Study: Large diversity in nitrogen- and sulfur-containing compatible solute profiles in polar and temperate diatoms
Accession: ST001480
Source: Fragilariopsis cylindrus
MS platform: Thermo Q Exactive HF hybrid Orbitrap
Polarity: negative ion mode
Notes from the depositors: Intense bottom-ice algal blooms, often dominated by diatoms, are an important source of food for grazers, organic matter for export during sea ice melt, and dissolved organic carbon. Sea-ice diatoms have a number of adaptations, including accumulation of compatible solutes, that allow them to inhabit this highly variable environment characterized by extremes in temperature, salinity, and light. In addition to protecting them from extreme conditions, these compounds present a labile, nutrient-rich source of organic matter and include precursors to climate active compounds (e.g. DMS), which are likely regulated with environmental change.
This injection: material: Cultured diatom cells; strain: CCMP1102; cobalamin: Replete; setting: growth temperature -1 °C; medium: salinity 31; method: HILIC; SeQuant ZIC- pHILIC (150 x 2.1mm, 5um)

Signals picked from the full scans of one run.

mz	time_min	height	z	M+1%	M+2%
129.091	2.13	1.4e6	-	-	-
201.149	2.17	1.2e6	1	18	-
106.040	2.24	1.4e7	1	5	-
109.040	2.24	1.8e6	-	-	-
91.029	2.24	1.7e6	-	-	-
107.035	2.24	1.7e6	-	-	-
82.040	2.24	1.3e6	-	-	-
132.056	2.24	1.1e6	-	-	-
145.051	2.24	1.1e6	-	-	-
120.056	2.24	9.1e5	-	-	-
92.024	2.24	9.0e5	-	-	-
121.051	2.24	7.8e5	-	-	-
61.987	2.26	4.8e6	-	-	-
60.983	2.29	1.1e6	-	-	-
83.024	2.30	1.8e6	-	-	-
61.987	2.32	5.0e6	-	-	-
115.075	2.32	4.1e6	1	6	-
60.983	2.37	1.1e6	-	-	-
60.983	2.40	1.1e6	-	-	-
61.987	2.44	5.1e6	-	-	-
61.000	2.50	1.2e6	-	-	-
96.959	2.55	1.1e6	-	-	-
106.040	2.57	4.8e6	1	6	-
124.990	2.57	1.5e6	-	-	-
107.035	2.57	8.6e5	-	-	-
192.066	2.58	8.2e5	-	-	-
60.983	2.61	1.2e6	-	-	-
227.140	2.61	8.0e5	-	-	-
101.060	2.63	1.8e6	-	-	-
182.012	2.67	1.0e7	1	5	6
121.028	2.67	9.8e6	1	7	-
209.045	2.67	1.4e6	-	-	-
60.983	2.67	1.1e6	-	-	-
91.021	2.69	6.2e6	-	-	-
172.061	2.69	2.6e6	-	-	-
195.126	2.69	1.4e6	-	-	-
133.050	2.69	1.3e6	-	-	-
87.044	2.69	1.0e6	-	-	-
85.028	2.70	9.7e5	-	-	-
60.967	2.72	9.3e5	-	-	-
61.987	2.75	5.3e6	-	-	-
61.017	2.78	7.7e5	-	-	-
106.040	2.87	6.1e6	-	-	-
107.035	2.87	1.2e6	-	-	-
132.056	2.87	7.7e5	-	-	-
116.927	2.94	1.4e6	-	-	-
61.001	2.95	1.0e6	-	-	-
106.040	2.97	5.0e6	-	-	-
83.024	2.97	1.8e6	-	-	-
107.035	2.97	1.0e6	-	-	-
109.040	2.98	8.7e5	-	-	-
60.008	3.00	1.8e6	-	-	-
61.001	3.09	1.3e6	-	-	-
60.983	3.18	1.1e6	-	-	-
61.987	3.20	5.0e6	-	-	-
83.024	3.23	1.6e6	-	-	-
109.040	3.23	1.1e6	-	-	-
61.001	3.23	1.0e6	-	-	-
82.040	3.23	8.6e5	-	-	-
82.953	3.31	8.8e5	-	-	-
60.983	3.32	1.2e6	-	-	-
60.967	3.41	9.0e5	-	-	-
60.983	3.43	1.1e6	-	-	-
107.035	3.52	9.7e5	-	-	-
60.967	3.52	7.7e5	-	-	-
60.983	3.57	1.1e6	-	-	-
91.029	3.57	8.4e5	-	-	-
106.040	3.58	5.4e6	-	-	-
61.001	3.71	9.3e5	-	-	-
107.035	3.74	8.7e5	-	-	-
210.950	3.80	8.5e5	1	20	-
146.965	3.81	1.9e6	-	-	-
209.949	3.86	6.1e6	-	-	-
61.987	3.88	1.0e8	-	-	-
211.946	3.88	9.2e5	-	-	-
106.040	3.89	6.0e6	1	7	-
107.035	3.89	1.2e6	-	-	-
63.991	3.89	8.0e5	-	-	-
60.983	4.00	1.2e6	-	-	-
83.024	4.11	1.5e6	-	-	-
61.001	4.17	1.2e6	-	-	-
60.983	4.20	1.2e6	-	-	-
107.035	4.23	1.9e6	-	-	-
132.056	4.23	1.3e6	-	-	-
109.040	4.23	9.0e5	-	-	-
120.056	4.23	8.7e5	-	-	-
166.017	4.25	1.4e6	-	-	-
179.087	4.26	2.8e6	1	10	-
106.040	4.28	9.3e6	-	-	-
60.983	4.28	1.1e6	-	-	-
60.967	4.40	7.7e5	-	-	-
60.983	4.42	1.1e6	-	-	-
60.983	4.48	1.1e6	-	-	-
106.040	4.59	4.6e6	1	6	-
107.035	4.59	8.5e5	-	-	-
61.000	4.60	1.2e6	-	-	-
249.977	4.60	9.0e5	-	-	-
60.967	4.62	9.3e5	-	-	-
61.987	4.66	5.3e6	-	-	-
61.001	4.66	1.2e6	-	-	-
60.983	4.72	1.2e6	-	-	-
61.987	4.77	5.0e6	-	-	-
107.035	4.79	9.3e5	-	-	-
61.001	4.86	1.2e6	-	-	-
106.040	5.02	7.5e6	-	-	-
83.024	5.02	1.8e6	-	-	-
107.035	5.02	1.2e6	-	-	-
109.040	5.02	1.1e6	-	-	-
91.029	5.02	1.1e6	-	-	-
82.040	5.02	9.1e5	-	-	-
132.056	5.02	7.8e5	-	-	-
60.967	5.02	7.5e5	-	-	-
60.983	5.06	1.1e6	-	-	-
106.040	5.20	6.0e6	-	-	-
83.024	5.20	1.7e6	-	-	-
107.035	5.20	1.1e6	-	-	-
82.040	5.20	7.4e5	-	-	-
106.040	5.32	1.1e7	1	5	-
83.024	5.32	3.1e6	-	-	-
107.035	5.32	2.2e6	-	-	-
109.040	5.32	1.8e6	-	-	-
91.029	5.32	1.5e6	-	-	-
82.040	5.32	1.5e6	-	-	-
145.051	5.32	1.1e6	-	-	-
92.024	5.32	1.1e6	-	-	-
132.056	5.32	9.8e5	-	-	-
224.916	5.47	1.1e6	-	-	-
62.996	5.49	7.2e6	-	-	-
60.992	5.50	6.5e8	-	-	-
164.071	5.53	1.2e7	1	10	-
106.040	5.56	1.1e7	1	5	-
107.035	5.56	2.0e6	-	-	-
91.029	5.56	1.4e6	-	-	-
132.056	5.56	1.2e6	-	-	-
109.040	5.56	1.0e6	-	-	-
120.056	5.56	1.0e6	-	-	-
65.013	5.56	1.0e6	-	-	-
105.045	5.56	9.5e5	-	-	-
79.956	5.58	6.3e6	-	-	-
106.980	5.58	6.1e6	-	-	-
250.990	5.58	3.3e6	-	-	-
61.996	5.58	9.7e5	-	-	-
124.990	5.60	3.0e8	1	2	5
125.990	5.60	2.3e6	-	-	-
96.975	5.60	8.5e5	-	-	-
60.967	5.60	8.3e5	-	-	-
106.040	5.66	5.2e6	-	-	-
94.980	5.67	2.4e7	-	-	-
61.000	5.70	1.3e6	-	-	-
61.995	5.73	9.9e6	-	-	-
60.983	5.73	1.3e6	-	-	-
60.983	5.82	1.4e6	-	-	-
76.969	5.89	9.5e5	-	-	-
106.040	5.98	5.2e6	1	4	-
107.035	5.98	1.2e6	-	-	-
122.975	6.04	1.1e6	-	-	-
61.017	6.04	8.3e5	-	-	-
60.967	6.04	7.4e5	-	-	-
61.001	6.07	1.3e6	-	-	-
61.987	6.11	3.8e6	-	-	-
272.972	6.11	1.3e6	-	-	-
60.983	6.11	1.2e6	-	-	-
136.039	6.14	2.0e6	-	-	-
79.956	6.19	5.7e6	-	-	-
60.983	6.19	1.3e6	-	-	-
76.969	6.29	1.0e6	-	-	-
106.040	6.31	4.5e6	-	-	-
61.000	6.32	1.2e6	-	-	-
106.040	6.43	9.4e6	1	6	-
83.024	6.43	1.8e6	-	-	-
109.040	6.43	1.5e6	-	-	-
107.035	6.43	1.3e6	-	-	-
82.040	6.43	1.3e6	-	-	-
60.983	6.43	1.0e6	-	-	-
91.029	6.43	1.0e6	-	-	-
60.967	6.47	9.1e5	-	-	-
61.000	6.50	1.1e6	-	-	-
61.987	6.54	5.1e6	-	-	-
80.916	6.55	3.7e7	-	-	-
142.916	6.55	1.8e6	-	-	-
61.001	6.55	1.1e6	-	-	-
78.918	6.57	3.1e7	-	-	-
140.918	6.63	1.9e6	-	-	-
106.040	6.69	4.1e6	-	-	-
60.983	6.69	1.1e6	-	-	-
106.040	6.78	7.9e6	-	-	-
83.024	6.78	2.8e6	-	-	-
109.040	6.78	1.7e6	-	-	-
107.035	6.78	1.4e6	-	-	-
82.040	6.78	1.3e6	-	-	-
91.029	6.78	1.0e6	-	-	-
65.013	6.78	9.1e5	-	-	-
92.024	6.78	8.3e5	-	-	-
60.983	6.80	1.2e6	-	-	-
178.843	6.85	2.4e6	-	-	-
180.842	6.85	2.1e6	-	-	-
303.681	6.85	1.0e6	-	-	-
125.994	6.94	8.7e5	-	-	-
301.683	6.94	7.6e5	-	-	-
61.987	7.10	3.4e6	-	-	-
